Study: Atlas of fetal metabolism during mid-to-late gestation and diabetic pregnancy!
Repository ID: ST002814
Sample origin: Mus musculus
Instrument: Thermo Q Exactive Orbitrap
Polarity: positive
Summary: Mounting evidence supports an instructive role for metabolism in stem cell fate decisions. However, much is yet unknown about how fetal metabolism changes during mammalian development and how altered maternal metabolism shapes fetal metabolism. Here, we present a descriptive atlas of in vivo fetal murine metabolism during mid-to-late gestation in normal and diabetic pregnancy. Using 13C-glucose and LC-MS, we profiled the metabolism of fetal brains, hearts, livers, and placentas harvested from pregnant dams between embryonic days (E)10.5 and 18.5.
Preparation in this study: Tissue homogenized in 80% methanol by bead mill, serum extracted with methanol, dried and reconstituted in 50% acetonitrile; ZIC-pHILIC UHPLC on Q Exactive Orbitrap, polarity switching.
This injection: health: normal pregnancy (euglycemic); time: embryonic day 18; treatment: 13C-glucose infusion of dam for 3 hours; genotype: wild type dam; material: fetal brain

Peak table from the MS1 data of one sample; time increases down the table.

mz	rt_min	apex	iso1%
524.855	17.70	6.4e3	-
190.143	17.70	6.1e3	-
127.075	17.70	4.9e3	-
135.080	17.70	4.1e3	-
256.058	17.75	4.5e4	-
212.062	17.75	3.3e4	-
362.896	17.75	1.8e4	-
212.174	17.75	1.7e4	-
406.886	17.75	1.5e4	-
126.052	17.75	1.0e4	-
380.019	17.75	6.6e3	-
528.828	17.75	5.8e3	-
146.925	17.75	5.3e3	-
166.143	17.75	5.1e3	-
300.909	17.75	4.9e3	-
238.897	17.75	4.6e3	-
262.937	17.81	1.2e4	-
280.910	17.81	7.2e3	-
252.024	17.81	5.8e3	-
186.943	17.87	1.1e5	11
202.921	17.87	7.5e4	-
218.948	17.87	3.2e4	-
264.932	17.87	1.2e4	-
306.927	17.87	8.9e3	-
121.973	17.87	7.6e3	-
384.878	17.87	5.9e3	-
226.935	17.93	9.2e4	12
140.971	17.93	6.5e4	-
164.929	17.93	4.6e4	-
296.050	17.93	2.3e4	-
228.950	17.93	2.3e4	-
186.911	17.93	1.9e4	-
184.961	17.93	1.8e4	-
340.040	17.93	1.6e4	-
284.919	17.93	1.1e4	-
328.909	17.93	1.1e4	-
424.021	17.93	9.9e3	-
306.901	17.93	8.4e3	-
167.046	17.93	7.0e3	-
162.045	17.93	6.6e3	-
450.849	17.93	6.2e3	-
181.122	17.93	6.1e3	-
310.911	17.93	4.9e3	-
238.954	17.93	4.8e3	-
292.907	17.99	6.3e4	12
206.943	17.99	5.0e4	-
268.892	17.99	4.7e4	-
358.878	17.99	4.4e4	-
180.963	17.99	3.3e4	-
250.932	17.99	2.7e4	-
308.884	17.99	2.7e4	-
226.903	17.99	2.1e4	-
362.021	17.99	1.8e4	-
374.855	17.99	1.8e4	-
402.014	17.99	1.4e4	-
414.848	17.99	1.3e4	-
312.891	17.99	9.6e3	-
204.922	17.99	9.1e3	-
189.113	17.99	5.2e3	-
159.101	17.99	4.9e3	-
123.117	17.99	4.9e3	-
484.893	18.04	5.6e4	-
398.871	18.04	3.3e4	-
312.906	18.04	3.0e4	-
464.842	18.04	3.0e4	-
378.878	18.04	2.4e4	-
530.811	18.04	2.4e4	-
356.896	18.04	1.9e4	-
286.927	18.04	1.6e4	-
266.896	18.04	1.3e4	-
636.777	18.04	1.2e4	-
570.807	18.04	1.1e4	-
440.877	18.04	9.8e3	-
212.050	18.04	8.6e3	-
480.818	18.04	8.4e3	-
212.118	18.04	7.9e3	-
506.849	18.04	6.5e3	-
444.849	18.10	1.3e4	-
168.043	18.10	7.1e3	-
707.808	18.16	1.4e4	-
196.117	18.16	6.6e3	-
370.232	18.16	6.3e3	-
562.814	18.16	5.8e3	-
335.156	18.16	5.1e3	-
548.863	18.21	1.0e5	8
424.862	18.21	8.6e4	-
727.817	18.21	4.5e4	-
705.835	18.21	4.3e4	-
643.835	18.21	4.1e4	-
685.826	18.21	3.8e4	-
261.120	18.21	3.0e4	-
142.005	18.21	3.0e4	-
946.791	18.21	1.7e4	-
801.309	18.21	1.3e4	104
623.825	18.21	1.3e4	-
928.754	18.21	1.1e4	-
528.853	18.21	1.1e4	-
633.346	18.21	9.8e3	-
720.772	18.21	9.7e3	-
706.337	18.21	8.7e3	-
